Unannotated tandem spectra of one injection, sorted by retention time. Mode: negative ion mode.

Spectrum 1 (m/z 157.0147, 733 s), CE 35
# mz | Rel. Int.
157.015 | 100
134.981 | 6
133.984 | 27
130.040 | 25
115.029 | 8
93.053 | 62
92.049 | 16
91.029 | 3
90.970 | 79
89.013 | 4
79.980 | 7
78.972 | 5
74.993 | 22
65.013 | 7

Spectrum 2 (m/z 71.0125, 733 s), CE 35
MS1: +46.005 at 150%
# mz | Rel. Int.
71.013 | 100
66.402 | 6
64.664 | 4
64.220 | 4
63.602 | 4
57.769 | 4
57.011 | 4
53.932 | 4

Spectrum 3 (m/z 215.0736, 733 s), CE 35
# mz | Rel. Int.
215.074 | 100
159.011 | 3
153.998 | 4
152.995 | 6
149.115 | 13
148.961 | 7
147.100 | 9
144.008 | 6
144.000 | 5
142.996 | 4
141.014 | 14
141.008 | 7
140.011 | 12
93.052 | 4
92.049 | 3
78.958 | 36
66.965 | 23
65.957 | 10

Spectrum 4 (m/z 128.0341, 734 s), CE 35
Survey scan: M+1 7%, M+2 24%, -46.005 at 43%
# mz | Rel. Int.
128.034 | 100
82.029 | 2
79.956 | 1

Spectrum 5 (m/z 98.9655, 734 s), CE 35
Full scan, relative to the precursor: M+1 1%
# mz | Rel. Int.
76.049 | 100
68.031 | 81
50.986 | 66

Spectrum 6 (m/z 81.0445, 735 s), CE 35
# mz | Rel. Int.
81.045 | 100
65.013 | 18
64.018 | 4

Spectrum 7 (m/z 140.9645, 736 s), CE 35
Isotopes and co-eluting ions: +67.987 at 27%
# mz | Rel. Int.
74.993 | 100
63.961 | 7

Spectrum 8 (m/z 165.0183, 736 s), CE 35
# mz | Rel. Int.
165.019 | 14
149.008 | 11
121.028 | 100
90.970 | 17
82.040 | 14
79.956 | 4

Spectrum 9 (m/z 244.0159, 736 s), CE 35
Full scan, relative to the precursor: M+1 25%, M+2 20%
# mz | Rel. Int.
244.016 | 29
226.005 | 100
198.010 | 11
186.025 | 8
168.014 | 7

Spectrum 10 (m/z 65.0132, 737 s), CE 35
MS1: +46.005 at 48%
# mz | Rel. Int.
65.013 | 100
64.969 | 1
64.005 | 2

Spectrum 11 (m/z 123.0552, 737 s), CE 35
# mz | Rel. Int.
123.055 | 97
96.071 | 6
96.044 | 8
95.013 | 14
90.878 | 7
82.040 | 8
82.029 | 24
81.045 | 100
68.013 | 6
65.013 | 16
64.018 | 7
61.961 | 6
60.992 | 7
58.029 | 16

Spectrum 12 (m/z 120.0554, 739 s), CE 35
# mz | Rel. Int.
120.056 | 100
105.032 | 2
79.956 | 2
79.029 | 4
65.997 | 2
65.013 | 3
61.987 | 10
50.913 | 2

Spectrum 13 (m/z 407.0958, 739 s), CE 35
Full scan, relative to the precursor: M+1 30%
# mz | Rel. Int.
407.096 | 100
333.059 | 4
315.049 | 4
171.005 | 18
152.995 | 49
96.968 | 6
78.958 | 51

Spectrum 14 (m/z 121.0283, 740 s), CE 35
# mz | Rel. Int.
121.028 | 100
103.011 | 14
94.992 | 20
94.040 | 11
94.028 | 24
93.033 | 27
79.029 | 11
65.997 | 27
65.013 | 14

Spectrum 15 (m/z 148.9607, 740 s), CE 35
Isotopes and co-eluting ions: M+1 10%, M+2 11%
# mz | Rel. Int.
148.961 | 100
74.993 | 58

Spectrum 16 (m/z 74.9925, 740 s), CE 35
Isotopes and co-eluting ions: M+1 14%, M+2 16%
# mz | Rel. Int.
74.993 | 100

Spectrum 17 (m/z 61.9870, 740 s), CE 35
# mz | Rel. Int.
61.995 | 14
61.987 | 100

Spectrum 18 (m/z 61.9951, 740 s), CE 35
# mz | Rel. Int.
61.995 | 13
61.987 | 100

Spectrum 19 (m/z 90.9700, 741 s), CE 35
# mz | Rel. Int.
90.970 | 100
79.057 | 1
74.989 | 8
59.966 | 1
50.002 | 3

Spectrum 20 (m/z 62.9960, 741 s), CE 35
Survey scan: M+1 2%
# mz | Rel. Int.
62.996 | 100

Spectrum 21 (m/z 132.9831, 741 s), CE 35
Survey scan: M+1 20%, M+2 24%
# mz | Rel. Int.
132.983 | 100
106.040 | 1
93.000 | 3
91.029 | 1
74.993 | 9
65.013 | 2

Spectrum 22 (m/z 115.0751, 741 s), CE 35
# mz | Rel. Int.
115.075 | 72
97.930 | 6
79.050 | 6
74.993 | 33
73.040 | 11
71.049 | 21
71.013 | 100
59.013 | 11

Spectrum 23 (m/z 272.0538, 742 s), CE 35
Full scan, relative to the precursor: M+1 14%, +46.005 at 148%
# mz | Rel. Int.
272.054 | 55
228.064 | 4
171.006 | 83
154.026 | 11
152.995 | 11
96.968 | 6
78.958 | 100

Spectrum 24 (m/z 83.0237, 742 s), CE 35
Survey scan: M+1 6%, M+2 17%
# mz | Rel. Int.
83.024 | 100
81.033 | 1
66.958 | 3
65.013 | 1
56.000 | 1

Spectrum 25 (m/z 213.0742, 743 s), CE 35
# mz | Rel. Int.
213.078 | 100
157.015 | 2
156.011 | 2
149.115 | 12
148.112 | 1
147.100 | 7
146.096 | 1
142.004 | 5
141.001 | 4
140.011 | 2
137.046 | 2
136.043 | 3
93.053 | 3
92.049 | 3
78.958 | 2
65.968 | 1
64.969 | 21
63.961 | 9

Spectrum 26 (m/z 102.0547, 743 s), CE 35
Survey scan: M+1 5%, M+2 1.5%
# mz | Rel. Int.
102.055 | 100
88.634 | 1
78.732 | 1
73.028 | 3
72.939 | 1
64.367 | 1
60.353 | 1
52.691 | 1

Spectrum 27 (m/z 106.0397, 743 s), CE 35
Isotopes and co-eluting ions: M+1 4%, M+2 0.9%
# mz | Rel. Int.
106.040 | 100
103.919 | 1
79.029 | 1
65.013 | 14
64.018 | 11
59.995 | 1

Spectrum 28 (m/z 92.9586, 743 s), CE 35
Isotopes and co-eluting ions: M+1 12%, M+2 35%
# mz | Rel. Int.
92.959 | 100
90.970 | 26
90.965 | 11
76.986 | 8
74.990 | 24
73.010 | 54
69.092 | 8
66.017 | 17
65.997 | 31
65.038 | 21
65.013 | 86

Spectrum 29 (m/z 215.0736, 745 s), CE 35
# mz | Rel. Int.
215.074 | 100
159.011 | 3
152.995 | 5
149.115 | 12
148.961 | 8
147.100 | 8
144.008 | 5
144.000 | 6
142.996 | 3
141.014 | 9
141.008 | 6
140.011 | 9
138.038 | 3
93.053 | 4
92.049 | 3
78.958 | 23
66.965 | 20
65.957 | 11

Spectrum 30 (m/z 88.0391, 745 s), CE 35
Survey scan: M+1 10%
# mz | Rel. Int.
88.039 | 100
82.952 | 8
55.011 | 7
54.893 | 7

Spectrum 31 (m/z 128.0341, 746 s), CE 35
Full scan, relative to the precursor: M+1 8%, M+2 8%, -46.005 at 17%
# mz | Rel. Int.
128.034 | 100
84.044 | 1
82.028 | 3
79.008 | 1

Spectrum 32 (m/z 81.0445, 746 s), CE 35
# mz | Rel. Int.
81.045 | 100
78.958 | 7
65.013 | 19
64.018 | 6

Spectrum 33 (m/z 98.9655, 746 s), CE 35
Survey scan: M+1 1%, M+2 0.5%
# mz | Rel. Int.
91.128 | 87
71.899 | 100

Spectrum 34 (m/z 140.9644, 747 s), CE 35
# mz | Rel. Int.
74.993 | 100
63.961 | 7

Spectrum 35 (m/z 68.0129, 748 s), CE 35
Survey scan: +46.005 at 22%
# mz | Rel. Int.
68.013 | 100
65.997 | 2
50.002 | 41

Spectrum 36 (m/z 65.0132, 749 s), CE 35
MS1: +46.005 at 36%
# mz | Rel. Int.
65.013 | 100
64.969 | 1
64.005 | 2

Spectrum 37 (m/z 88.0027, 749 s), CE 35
# mz | Rel. Int.
88.003 | 100
72.047 | 36
59.086 | 35

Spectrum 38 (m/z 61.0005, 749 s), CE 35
# mz | Rel. Int.
60.992 | 100

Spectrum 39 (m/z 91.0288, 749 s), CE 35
# mz | Rel. Int.
91.029 | 100
76.076 | 6
75.961 | 8
74.990 | 92
50.002 | 32

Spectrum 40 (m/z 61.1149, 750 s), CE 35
# mz | Rel. Int.
60.992 | 100

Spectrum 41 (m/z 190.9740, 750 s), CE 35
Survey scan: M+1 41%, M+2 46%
# mz | Rel. Int.
190.974 | 100
164.939 | 8
150.958 | 1
132.983 | 3
132.055 | 1
122.035 | 1
108.055 | 1
101.023 | 1
90.970 | 3
87.008 | 2
74.993 | 1
71.013 | 1

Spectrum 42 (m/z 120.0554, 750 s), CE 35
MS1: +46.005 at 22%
# mz | Rel. Int.
120.056 | 100
93.045 | 2
79.029 | 5
65.997 | 2
65.013 | 4
63.989 | 2
61.987 | 9
58.905 | 2

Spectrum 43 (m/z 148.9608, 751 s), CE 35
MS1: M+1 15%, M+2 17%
# mz | Rel. Int.
148.961 | 100
106.040 | 2
74.993 | 57

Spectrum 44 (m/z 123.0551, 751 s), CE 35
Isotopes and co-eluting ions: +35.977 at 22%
# mz | Rel. Int.
123.055 | 81
82.029 | 32
81.045 | 100
78.960 | 8
78.958 | 54
65.013 | 16
64.018 | 9
58.029 | 13

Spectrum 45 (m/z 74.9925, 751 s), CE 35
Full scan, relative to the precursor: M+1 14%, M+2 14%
# mz | Rel. Int.
74.993 | 100

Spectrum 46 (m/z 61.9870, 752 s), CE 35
# mz | Rel. Int.
61.995 | 14
61.987 | 100

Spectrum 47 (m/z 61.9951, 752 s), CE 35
# mz | Rel. Int.
61.995 | 15
61.987 | 100

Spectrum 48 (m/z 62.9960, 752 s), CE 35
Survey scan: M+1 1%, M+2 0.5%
# mz | Rel. Int.
62.996 | 100

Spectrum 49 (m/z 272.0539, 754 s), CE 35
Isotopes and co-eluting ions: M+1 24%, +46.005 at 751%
# mz | Rel. Int.
272.053 | 56
212.075 | 9
171.006 | 74
154.026 | 12
152.995 | 13
96.968 | 6
78.958 | 100

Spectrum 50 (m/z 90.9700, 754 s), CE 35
# mz | Rel. Int.
90.970 | 100
78.894 | 1
74.990 | 8
50.002 | 2

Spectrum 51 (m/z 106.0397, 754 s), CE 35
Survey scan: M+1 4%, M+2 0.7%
# mz | Rel. Int.
106.040 | 100
79.029 | 1
65.013 | 15
64.018 | 11
59.995 | 1

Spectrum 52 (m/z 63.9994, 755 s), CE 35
# mz | Rel. Int.
63.999 | 100
61.055 | 3

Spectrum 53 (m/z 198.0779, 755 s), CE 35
# mz | Rel. Int.
198.077 | 61
172.976 | 58
171.067 | 100
164.896 | 15
158.059 | 18
157.051 | 44
156.056 | 23
144.056 | 27
141.001 | 15
132.983 | 72
130.040 | 28
93.033 | 22
78.918 | 14
74.993 | 40
65.013 | 39
61.987 | 34

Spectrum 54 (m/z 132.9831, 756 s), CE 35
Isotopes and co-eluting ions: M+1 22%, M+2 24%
# mz | Rel. Int.
132.983 | 100
106.040 | 1
93.000 | 3
92.032 | 1
91.029 | 1
89.043 | 1
88.039 | 1
82.040 | 1
74.993 | 9
65.013 | 1

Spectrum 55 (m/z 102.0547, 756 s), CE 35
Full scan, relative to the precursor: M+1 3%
# mz | Rel. Int.
102.055 | 100
95.429 | 2
84.044 | 1
78.603 | 1
73.028 | 5
72.199 | 2
71.662 | 1
69.250 | 1
69.152 | 1
66.418 | 1
66.345 | 1
66.342 | 1
66.305 | 2
66.260 | 1
54.386 | 2
51.857 | 1

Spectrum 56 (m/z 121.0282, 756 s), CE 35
# mz | Rel. Int.
121.028 | 100
94.992 | 26
93.033 | 47
65.997 | 16
65.013 | 18
61.987 | 11

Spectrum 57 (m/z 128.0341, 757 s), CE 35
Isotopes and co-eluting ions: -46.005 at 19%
# mz | Rel. Int.
128.034 | 100
117.109 | 1
115.851 | 2

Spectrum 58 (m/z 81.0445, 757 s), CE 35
# mz | Rel. Int.
81.045 | 100
78.958 | 17
65.013 | 16
64.018 | 5

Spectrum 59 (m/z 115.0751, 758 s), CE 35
# mz | Rel. Int.
115.075 | 100
76.987 | 4
74.993 | 24
73.039 | 16
71.049 | 21
71.013 | 25
63.065 | 6
59.013 | 8

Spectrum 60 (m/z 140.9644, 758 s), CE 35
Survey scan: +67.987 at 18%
# mz | Rel. Int.
74.993 | 100
63.961 | 6

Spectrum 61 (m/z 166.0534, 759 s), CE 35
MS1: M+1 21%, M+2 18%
# mz | Rel. Int.
166.053 | 100
124.050 | 3
122.032 | 2
82.040 | 2
80.964 | 5
79.956 | 52

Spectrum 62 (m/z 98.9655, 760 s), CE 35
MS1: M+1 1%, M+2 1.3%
# mz | Rel. Int.
93.684 | 87
93.338 | 67
79.565 | 77
73.767 | 66
72.756 | 100
66.857 | 83
53.582 | 63

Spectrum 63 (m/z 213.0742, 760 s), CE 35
# mz | Rel. Int.
213.078 | 100
157.015 | 2
156.011 | 2
149.115 | 13
148.112 | 1
147.100 | 7
142.004 | 4
141.000 | 4
137.046 | 2
136.043 | 3
93.053 | 3
92.049 | 3
66.965 | 1
65.968 | 1
64.969 | 21
63.961 | 10

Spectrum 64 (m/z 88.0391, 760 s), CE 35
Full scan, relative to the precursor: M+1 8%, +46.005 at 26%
# mz | Rel. Int.
88.039 | 100
84.923 | 2
82.889 | 3
54.893 | 2

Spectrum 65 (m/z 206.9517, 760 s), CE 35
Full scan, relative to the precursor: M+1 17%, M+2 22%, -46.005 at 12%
# mz | Rel. Int.
206.952 | 100
190.975 | 1
148.961 | 1
132.983 | 7
126.903 | 1
74.993 | 1

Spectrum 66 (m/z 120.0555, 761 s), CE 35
# mz | Rel. Int.
120.056 | 100
105.032 | 2
93.033 | 2
79.029 | 3
65.013 | 4
61.987 | 8
57.958 | 2

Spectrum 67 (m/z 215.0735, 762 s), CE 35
# mz | Rel. Int.
215.074 | 100
174.940 | 2
171.019 | 2
159.011 | 3
149.115 | 13
148.961 | 8
147.100 | 8
144.008 | 6
144.000 | 5
142.997 | 4
139.042 | 2
138.039 | 3
132.983 | 1
93.053 | 4
92.049 | 3
74.993 | 2
66.965 | 21
65.957 | 11

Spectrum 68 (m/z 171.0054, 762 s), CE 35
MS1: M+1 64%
# mz | Rel. Int.
171.005 | 15
96.968 | 6
78.958 | 100

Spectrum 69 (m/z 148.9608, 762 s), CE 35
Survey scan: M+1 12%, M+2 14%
# mz | Rel. Int.
148.961 | 100
74.993 | 57

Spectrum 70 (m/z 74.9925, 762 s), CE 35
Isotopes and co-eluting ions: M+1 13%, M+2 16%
# mz | Rel. Int.
74.993 | 100

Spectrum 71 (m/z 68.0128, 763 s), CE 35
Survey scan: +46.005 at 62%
# mz | Rel. Int.
68.013 | 100
65.997 | 3
50.002 | 36

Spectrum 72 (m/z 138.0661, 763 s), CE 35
# mz | Rel. Int.
111.976 | 23
108.020 | 100
94.978 | 23
78.958 | 26
75.876 | 25
66.009 | 37

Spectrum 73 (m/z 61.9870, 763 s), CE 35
# mz | Rel. Int.
61.995 | 16
61.987 | 100

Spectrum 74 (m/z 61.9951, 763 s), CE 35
# mz | Rel. Int.
61.995 | 16
61.987 | 100

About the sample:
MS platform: Q Exactive
Latitude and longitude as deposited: 48.15 N, 123.01 W
Material: marine particulate matter on filter
Method: HILIC negative mode DDA
Time: 96 hours
Setting: Puget Sound seawater, 8 m depth, summer
Treatment: 13C7,15N-labelled homarine
Dose: 90 nM
Data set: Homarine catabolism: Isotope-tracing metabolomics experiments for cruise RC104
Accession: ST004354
